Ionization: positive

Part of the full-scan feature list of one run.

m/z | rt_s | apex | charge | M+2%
638.646 | 1030 | 3.0e1 | - | -
603.540 | 1030 | 2.9e1 | - | -
645.590 | 1030 | 2.7e1 | - | -
619.446 | 1030 | 2.4e1 | - | -
623.624 | 1030 | 2.3e1 | - | -
547.491 | 1030 | 1.7e1 | - | -
633.597 | 1030 | 3.0e1 | - | -
523.497 | 1030 | 1.4e1 | - | -
664.667 | 1031 | 3.3e1 | - | -
419.320 | 1031 | 2.8e1 | - | -
521.461 | 1031 | 2.7e1 | - | -
704.695 | 1031 | 2.2e1 | - | -
518.464 | 1031 | 2.0e1 | - | -
671.625 | 1031 | 1.3e1 | - | -
171.149 | 1031 | 8.1e0 | - | -
124.085 | 1031 | 8.1e0 | - | -
536.518 | 1031 | 3.4e1 | - | -
355.284 | 1031 | 2.9e1 | - | -
570.458 | 1031 | 2.7e1 | - | -
586.532 | 1031 | 2.3e1 | - | -
508.478 | 1031 | 2.3e1 | - | -
182.192 | 1032 | 3.9e1 | - | -
591.548 | 1032 | 2.9e1 | - | -
692.686 | 1032 | 2.5e1 | - | -
532.480 | 1032 | 2.3e1 | - | -
695.649 | 1032 | 2.2e1 | - | -
102.089 | 1032 | 1.5e1 | - | -
184.989 | 1032 | 7.1e0 | - | -
615.539 | 1033 | 3.7e1 | - | -
487.362 | 1033 | 3.4e1 | - | -
103.955 | 1033 | 2.2e1 | - | -
686.197 | 1033 | 2.1e1 | - | -
509.476 | 1033 | 1.7e1 | - | -
111.019 | 1033 | 1.6e1 | - | -
698.215 | 1033 | 3.8e1 | 1 | -
129.988 | 1033 | 2.6e1 | - | -
721.567 | 1033 | 1.3e1 | - | -
684.185 | 1034 | 3.0e1 | - | -
526.427 | 1034 | 2.2e1 | - | -
533.452 | 1034 | 1.7e1 | - | -
535.498 | 1034 | 1.7e1 | - | -
545.488 | 1034 | 1.7e1 | - | -
452.396 | 1034 | 1.7e1 | - | -
365.879 | 1034 | 9.1e0 | - | -
712.243 | 1035 | 1.3e1 | - | -
105.957 | 1035 | 1.2e1 | - | -
634.627 | 1035 | 4.1e1 | - | -
158.965 | 1035 | 3.1e1 | - | -
685.193 | 1035 | 2.4e1 | - | -
569.571 | 1035 | 2.2e1 | - | -
575.399 | 1035 | 2.1e1 | - | -
602.560 | 1036 | 3.8e1 | - | -
568.575 | 1036 | 3.4e1 | - | -
579.560 | 1036 | 3.3e1 | - | -
574.536 | 1036 | 2.7e1 | - | -
629.572 | 1036 | 2.5e1 | - | -
571.479 | 1036 | 2.3e1 | - | -
406.334 | 1036 | 2.2e1 | - | -
136.027 | 1036 | 1.1e1 | - | -
339.348 | 1036 | 4.2e1 | - | -
553.550 | 1036 | 2.2e1 | - | -
520.488 | 1036 | 2.2e1 | - | -
586.526 | 1036 | 2.2e1 | - | -
149.927 | 1036 | 1.3e1 | - | -
682.607 | 1036 | 1.2e1 | - | -
331.213 | 1036 | 1.2e1 | - | -
567.565 | 1037 | 2.7e1 | - | -
613.551 | 1037 | 2.4e1 | - | -
534.498 | 1037 | 2.4e1 | - | -
704.700 | 1037 | 2.0e1 | - | -
124.087 | 1037 | 1.5e1 | - | -
413.274 | 1037 | 4.1e1 | - | -
493.439 | 1037 | 1.0e1 | - | -
660.641 | 1038 | 3.6e1 | - | -
588.549 | 1038 | 3.1e1 | - | -
522.508 | 1038 | 2.8e1 | - | -
617.561 | 1038 | 2.7e1 | - | -
547.491 | 1038 | 2.1e1 | - | -
527.533 | 1038 | 1.9e1 | - | -
229.137 | 1038 | 1.8e1 | - | -
421.347 | 1038 | 1.3e1 | - | -
719.714 | 1038 | 9.1e0 | - | -
532.471 | 1038 | 2.1e1 | - | -
626.610 | 1038 | 2.0e1 | - | -
102.091 | 1038 | 1.6e1 | - | -
359.231 | 1038 | 1.5e1 | - | -
744.697 | 1038 | 1.4e1 | - | -
111.020 | 1038 | 1.3e1 | - | -
604.565 | 1039 | 4.2e1 | - | -
621.599 | 1039 | 3.4e1 | - | -
611.609 | 1039 | 2.6e1 | - | -
927.246 | 1039 | 1.2e1 | - | -
537.517 | 1039 | 2.1e1 | - | -
129.992 | 1039 | 2.0e1 | - | -
556.578 | 1039 | 1.6e1 | - | -
525.518 | 1039 | 1.4e1 | - | -
756.719 | 1039 | 1.1e1 | - | -
146.981 | 1040 | 3.7e1 | - | -
599.517 | 1040 | 2.2e1 | - | -
149.024 | 1040 | 1.3e1 | - | -
